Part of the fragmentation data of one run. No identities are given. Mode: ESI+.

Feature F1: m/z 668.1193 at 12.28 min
BEGIN PEAKS
117.091 : 311
157.106 : 150
157.119 : 146
175.131 : 430
186.122 : 332
215.143 : 264
233.176 : 353
244.166 : 182
273.188 : 164
291.216 : 209
299.145 : 122
313.200 : 231
331.205 : 166
351.227 : 184
365.134 : 256
371.238 : 216
380.246 : 306
389.253 : 318
409.268 : 277
409.776 : 138
438.289 : 466
438.786 : 208
447.296 : 341
448.292 : 171
467.306 : 331
487.328 : 143
496.327 : 196
503.311 : 112
505.337 : 467
561.358 : 116
563.372 : 277
621.413 : 426
622.418 : 194
665.536 : 140
665.567 : 155
668.118 : 1000
END PEAKS

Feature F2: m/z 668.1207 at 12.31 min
BEGIN PEAKS
115.078 : 122
117.091 : 405
157.121 : 133
175.134 : 324
186.124 : 463
197.113 : 148
215.145 : 254
233.174 : 339
244.165 : 218
267.180 : 183
273.185 : 270
302.206 : 131
313.194 : 149
325.195 : 122
365.131 : 180
371.233 : 161
380.243 : 359
380.744 : 123
389.249 : 284
409.265 : 316
409.766 : 248
438.287 : 408
445.277 : 141
447.291 : 624
467.304 : 373
496.330 : 157
505.331 : 460
506.334 : 221
525.349 : 153
563.377 : 416
564.378 : 121
621.419 : 348
622.412 : 166
665.563 : 294
666.576 : 215
668.122 : 1000
END PEAKS

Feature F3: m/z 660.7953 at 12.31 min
BEGIN PEAKS
87.044 : 108
115.074 : 212
117.093 : 474
157.124 : 204
166.124 : 123
175.131 : 827
215.163 : 166
233.174 : 1000
234.178 : 132
244.162 : 115
251.181 : 224
255.158 : 130
262.195 : 224
264.181 : 239
291.216 : 320
311.292 : 658
312.299 : 182
331.208 : 142
331.249 : 152
349.255 : 146
389.251 : 417
424.830 : 141
425.297 : 121
447.294 : 576
448.287 : 212
483.352 : 119
505.285 : 129
505.335 : 588
506.335 : 216
563.377 : 350
564.375 : 185
621.422 : 381
622.414 : 169
657.472 : 149
657.532 : 144
658.505 : 208
END PEAKS

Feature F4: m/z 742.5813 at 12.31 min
BEGIN PEAKS
77.039 : 155
113.098 : 200
133.102 : 148
143.104 : 131
163.973 : 126
179.106 : 131
184.072 : 304
187.148 : 143
191.012 : 178
201.164 : 131
211.139 : 193
211.165 : 167
215.011 : 169
239.959 : 143
249.142 : 140
256.232 : 140
260.191 : 126
299.280 : 129
331.188 : 167
377.367 : 124
397.371 : 178
423.357 : 146
429.272 : 176
441.351 : 143
455.312 : 260
488.400 : 124
543.449 : 143
563.372 : 196
582.401 : 157
589.410 : 122
603.492 : 238
737.752 : 152
738.618 : 200
739.519 : 278
740.619 : 178
742.592 : 1000
END PEAKS

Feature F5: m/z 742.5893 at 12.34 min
BEGIN PEAKS
90.971 : 189
100.112 : 157
111.093 : 198
123.117 : 306
133.087 : 214
139.085 : 136
149.124 : 221
153.126 : 177
167.994 : 140
175.108 : 136
184.067 : 150
209.081 : 189
213.108 : 152
218.203 : 141
223.112 : 187
226.954 : 263
257.188 : 147
257.245 : 184
272.332 : 198
309.284 : 173
319.187 : 140
337.008 : 147
338.106 : 293
397.377 : 187
411.354 : 154
412.345 : 154
459.307 : 148
572.495 : 155
601.520 : 198
603.500 : 140
605.518 : 185
621.419 : 219
622.541 : 138
676.454 : 141
739.592 : 231
742.585 : 1000
END PEAKS

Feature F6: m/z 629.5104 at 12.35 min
BEGIN PEAKS
81.069 : 57
133.100 : 65
147.122 : 67
159.115 : 53
169.117 : 56
172.133 : 60
173.140 : 120
175.142 : 65
194.142 : 89
213.165 : 54
231.136 : 77
247.168 : 57
261.108 : 77
277.133 : 52
283.267 : 67
303.180 : 55
309.278 : 66
313.164 : 64
314.275 : 54
315.163 : 49
317.173 : 191
319.202 : 92
326.264 : 57
337.107 : 182
341.226 : 61
343.217 : 139
344.231 : 82
345.243 : 1000
346.237 : 163
372.092 : 54
471.380 : 85
473.390 : 54
529.423 : 54
627.423 : 87
627.466 : 156
629.511 : 371
END PEAKS

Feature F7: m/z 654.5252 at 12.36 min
BEGIN PEAKS
115.079 : 41
117.094 : 43
221.153 : 44
283.262 : 50
337.103 : 1000
338.107 : 616
339.107 : 75
343.222 : 58
369.239 : 178
370.245 : 78
654.534 : 81
END PEAKS

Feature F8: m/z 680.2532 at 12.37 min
BEGIN PEAKS
337.104 : 468
338.104 : 108
365.135 : 1000
366.139 : 328
END PEAKS

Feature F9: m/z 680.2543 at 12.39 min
BEGIN PEAKS
337.103 : 403
338.106 : 94
365.135 : 1000
366.139 : 197
END PEAKS

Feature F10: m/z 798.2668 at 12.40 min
BEGIN PEAKS
99.081 : 185
115.077 : 270
117.092 : 415
157.117 : 221
166.125 : 208
175.133 : 1000
215.164 : 392
233.176 : 922
243.157 : 176
262.194 : 155
273.203 : 192
291.216 : 290
302.202 : 215
314.203 : 156
349.260 : 459
380.243 : 188
381.250 : 158
389.247 : 179
398.778 : 184
429.283 : 151
438.282 : 154
447.291 : 464
448.292 : 233
467.807 : 168
503.374 : 149
505.332 : 390
525.375 : 175
563.373 : 245
580.917 : 148
583.393 : 199
621.413 : 262
679.465 : 253
737.488 : 338
795.548 : 510
795.677 : 148
796.572 : 227
END PEAKS

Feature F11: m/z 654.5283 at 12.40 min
BEGIN PEAKS
337.104 : 1000
338.105 : 441
339.110 : 114
343.224 : 46
369.239 : 137
370.238 : 55
371.249 : 64
654.535 : 87
END PEAKS

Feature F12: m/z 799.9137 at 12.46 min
BEGIN PEAKS
87.042 : 151
99.080 : 212
115.077 : 359
117.091 : 331
157.124 : 333
175.134 : 478
186.123 : 191
215.160 : 167
233.173 : 1000
235.159 : 160
244.164 : 200
273.184 : 222
291.215 : 224
309.227 : 164
351.236 : 147
360.246 : 134
389.251 : 218
409.260 : 137
427.306 : 148
447.297 : 170
448.301 : 121
465.339 : 116
467.309 : 116
483.355 : 139
505.329 : 499
506.334 : 122
554.365 : 193
563.373 : 286
621.424 : 280
622.420 : 125
679.466 : 292
737.497 : 271
738.499 : 132
795.547 : 423
796.548 : 233
797.592 : 297
END PEAKS

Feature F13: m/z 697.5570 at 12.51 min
BEGIN PEAKS
87.008 : 58
109.105 : 46
115.070 : 42
149.097 : 78
151.113 : 44
175.132 : 49
197.117 : 47
207.137 : 147
209.077 : 50
210.154 : 47
247.197 : 53
255.227 : 63
256.229 : 67
267.158 : 51
282.276 : 42
283.208 : 45
283.260 : 135
284.283 : 43
307.261 : 81
315.270 : 45
361.195 : 74
398.238 : 44
401.234 : 61
429.362 : 50
467.301 : 55
496.326 : 48
560.497 : 197
605.547 : 43
627.443 : 59
635.510 : 77
636.482 : 52
679.846 : 41
694.525 : 52
694.587 : 42
695.549 : 137
697.554 : 1000
END PEAKS

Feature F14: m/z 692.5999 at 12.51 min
BEGIN PEAKS
97.099 : 56
99.045 : 56
108.088 : 52
111.088 : 87
158.960 : 63
159.115 : 59
168.104 : 62
174.119 : 58
207.133 : 63
229.159 : 72
240.275 : 66
255.230 : 1000
255.276 : 112
256.231 : 232
269.187 : 54
279.192 : 58
283.179 : 82
283.271 : 95
361.236 : 53
365.135 : 66
374.270 : 77
406.254 : 52
411.250 : 100
417.036 : 54
478.974 : 65
509.332 : 62
553.411 : 63
560.504 : 77
664.071 : 59
667.434 : 63
667.772 : 188
668.125 : 121
679.455 : 84
689.508 : 94
689.539 : 165
690.560 : 79
END PEAKS

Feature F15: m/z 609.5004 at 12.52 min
BEGIN PEAKS
109.103 : 66
125.061 : 60
133.098 : 63
137.152 : 70
144.085 : 85
151.119 : 53
153.092 : 53
158.962 : 87
167.052 : 76
183.097 : 115
195.095 : 71
209.141 : 65
226.949 : 132
233.111 : 89
239.138 : 87
258.001 : 63
271.206 : 65
299.159 : 57
315.287 : 59
317.181 : 96
325.211 : 79
327.220 : 63
337.096 : 215
338.095 : 60
366.142 : 86
371.238 : 63
402.985 : 59
467.304 : 55
473.378 : 55
482.430 : 60
496.330 : 77
510.340 : 60
554.389 : 77
605.905 : 59
606.480 : 76
609.505 : 1000
END PEAKS

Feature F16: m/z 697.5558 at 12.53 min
BEGIN PEAKS
123.115 : 32
177.091 : 33
186.121 : 35
196.999 : 46
200.978 : 32
206.135 : 36
222.153 : 37
226.956 : 47
255.229 : 73
257.233 : 40
267.154 : 68
283.262 : 107
289.088 : 35
300.303 : 32
303.234 : 40
307.259 : 32
308.256 : 37
337.291 : 39
343.213 : 49
351.109 : 33
383.222 : 58
385.225 : 76
386.235 : 35
387.254 : 61
398.397 : 42
401.238 : 63
403.238 : 50
411.252 : 49
412.354 : 37
437.378 : 35
560.488 : 49
635.517 : 34
694.613 : 37
695.445 : 51
695.534 : 96
697.559 : 1000
END PEAKS

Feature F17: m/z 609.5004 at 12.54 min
BEGIN PEAKS
81.070 : 54
105.075 : 120
133.099 : 67
149.042 : 51
158.962 : 119
162.997 : 75
168.990 : 55
177.130 : 56
199.110 : 58
213.022 : 46
226.952 : 108
233.164 : 61
255.233 : 55
282.321 : 51
283.266 : 49
291.118 : 54
299.157 : 127
307.180 : 50
311.194 : 95
311.235 : 70
325.210 : 154
327.228 : 100
337.100 : 162
371.747 : 64
380.240 : 54
437.280 : 73
467.796 : 56
496.320 : 66
506.359 : 58
545.365 : 85
593.598 : 52
606.579 : 52
607.518 : 120
607.635 : 61
607.930 : 57
609.505 : 1000
END PEAKS

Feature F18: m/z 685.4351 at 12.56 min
BEGIN PEAKS
115.073 : 69
117.090 : 48
175.128 : 54
216.930 : 45
263.163 : 38
264.267 : 55
273.229 : 44
282.280 : 112
300.289 : 54
319.224 : 52
329.179 : 40
367.158 : 49
389.248 : 65
399.258 : 52
400.250 : 52
409.260 : 80
409.768 : 37
437.271 : 59
445.276 : 40
447.280 : 62
471.379 : 54
503.333 : 37
505.325 : 80
525.350 : 40
553.356 : 40
563.397 : 35
608.396 : 70
619.400 : 47
621.432 : 82
622.421 : 53
666.639 : 70
677.449 : 50
679.459 : 40
680.463 : 65
683.520 : 44
685.439 : 1000
END PEAKS

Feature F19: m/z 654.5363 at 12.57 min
BEGIN PEAKS
133.102 : 49
317.171 : 63
337.103 : 1000
338.107 : 336
339.111 : 112
371.257 : 53
654.534 : 272
END PEAKS

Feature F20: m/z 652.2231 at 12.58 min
BEGIN PEAKS
255.234 : 55
337.103 : 1000
338.110 : 182
339.111 : 45
END PEAKS

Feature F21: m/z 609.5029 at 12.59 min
BEGIN PEAKS
97.098 : 55
133.089 : 64
140.068 : 58
153.121 : 98
155.116 : 112
158.966 : 122
159.120 : 96
199.147 : 167
227.144 : 59
267.225 : 60
283.262 : 157
287.155 : 61
299.164 : 157
303.230 : 58
315.286 : 91
323.203 : 53
327.209 : 118
337.102 : 91
377.232 : 89
389.229 : 49
409.256 : 76
411.282 : 54
512.433 : 59
526.358 : 88
553.428 : 49
564.385 : 58
583.471 : 78
593.843 : 76
604.411 : 69
606.510 : 66
607.432 : 113
607.529 : 69
609.503 : 1000
END PEAKS

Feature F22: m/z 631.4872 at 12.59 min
BEGIN PEAKS
147.008 : 95
173.092 : 59
183.133 : 57
185.138 : 66
209.077 : 252
211.087 : 68
226.955 : 140
235.090 : 62
261.259 : 73
283.259 : 120
301.181 : 85
316.974 : 73
317.165 : 64
319.186 : 280
319.214 : 185
320.189 : 199
321.172 : 64
321.197 : 62
325.272 : 95
334.211 : 68
334.299 : 60
345.240 : 1000
345.286 : 59
347.214 : 240
348.217 : 89
350.261 : 66
352.900 : 83
355.063 : 63
367.295 : 60
438.276 : 73
476.226 : 71
499.121 : 58
628.441 : 92
629.475 : 184
629.514 : 220
631.492 : 219
END PEAKS

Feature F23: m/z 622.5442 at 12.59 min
BEGIN PEAKS
148.084 : 183
151.086 : 137
151.110 : 152
163.000 : 174
179.105 : 280
184.104 : 139
227.210 : 174
252.294 : 129
262.256 : 172
271.012 : 183
283.261 : 205
306.134 : 143
307.149 : 205
311.200 : 378
318.253 : 201
337.109 : 118
561.457 : 149
619.447 : 147
619.485 : 125
620.459 : 156
622.544 : 1000
END PEAKS

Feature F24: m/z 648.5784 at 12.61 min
BEGIN PEAKS
255.230 : 547
256.234 : 54
283.265 : 42
337.103 : 1000
338.106 : 110
END PEAKS

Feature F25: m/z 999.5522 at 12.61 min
BEGIN PEAKS
337.104 : 1000
338.107 : 178
685.444 : 115
END PEAKS

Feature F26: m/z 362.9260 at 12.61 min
BEGIN PEAKS
90.975 : 184
105.033 : 1000
106.039 : 229
158.967 : 135
163.073 : 920
163.145 : 125
164.080 : 323
166.084 : 71
184.890 : 57
240.123 : 120
243.101 : 196
301.113 : 73
327.230 : 62
360.249 : 60
361.218 : 64
END PEAKS

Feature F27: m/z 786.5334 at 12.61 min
BEGIN PEAKS
121.093 : 45
123.108 : 42
124.087 : 1000
125.091 : 149
125.985 : 42
126.073 : 46
126.106 : 61
130.158 : 43
149.094 : 81
151.114 : 46
169.099 : 45
184.071 : 65
185.079 : 49
217.079 : 42
227.129 : 91
234.222 : 50
283.264 : 52
307.264 : 135
309.268 : 44
348.200 : 44
388.834 : 43
395.393 : 42
445.231 : 108
483.371 : 76
501.315 : 46
509.414 : 43
511.402 : 55
513.424 : 49
529.424 : 45
547.410 : 58
589.570 : 52
709.521 : 51
729.043 : 42
783.605 : 141
784.602 : 81
784.693 : 61
END PEAKS

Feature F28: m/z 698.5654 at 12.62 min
BEGIN PEAKS
80.948 : 195
111.083 : 207
139.116 : 161
169.033 : 183
175.136 : 193
215.017 : 191
226.950 : 693
227.125 : 163
245.187 : 165
256.907 : 216
260.214 : 215
268.167 : 187
278.216 : 195
281.249 : 270
283.271 : 193
300.288 : 220
307.256 : 254
323.152 : 179
329.232 : 189
337.100 : 437
337.940 : 183
340.182 : 189
344.222 : 185
345.252 : 289
360.257 : 165
376.914 : 183
386.238 : 169
387.237 : 197
412.252 : 171
627.506 : 169
639.474 : 197
641.280 : 163
695.534 : 610
695.598 : 191
696.513 : 319
698.558 : 1000
END PEAKS

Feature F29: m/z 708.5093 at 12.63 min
BEGIN PEAKS
151.109 : 83
153.092 : 63
244.102 : 66
279.159 : 125
297.170 : 96
311.293 : 56
337.099 : 81
361.231 : 75
365.135 : 1000
366.137 : 256
367.138 : 40
411.366 : 51
439.207 : 57
495.266 : 409
496.270 : 219
497.280 : 117
550.616 : 41
551.328 : 812
552.331 : 323
553.334 : 138
554.869 : 46
563.381 : 40
607.391 : 737
608.397 : 287
609.392 : 117
663.453 : 708
664.452 : 281
665.460 : 127
679.454 : 45
705.552 : 47
706.473 : 45
706.527 : 42
706.586 : 46
END PEAKS

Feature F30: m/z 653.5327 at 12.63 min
BEGIN PEAKS
337.102 : 1000
338.108 : 179
653.530 : 328
END PEAKS

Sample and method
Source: Homo sapiens
MS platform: maXis
Study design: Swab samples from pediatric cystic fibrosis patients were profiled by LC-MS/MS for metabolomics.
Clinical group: pediatric cystic fibrosis
Method: maXis LC-MS/MS
Project: Pediatric CF samples
Keywords: Cystic fibrosis, pediatric
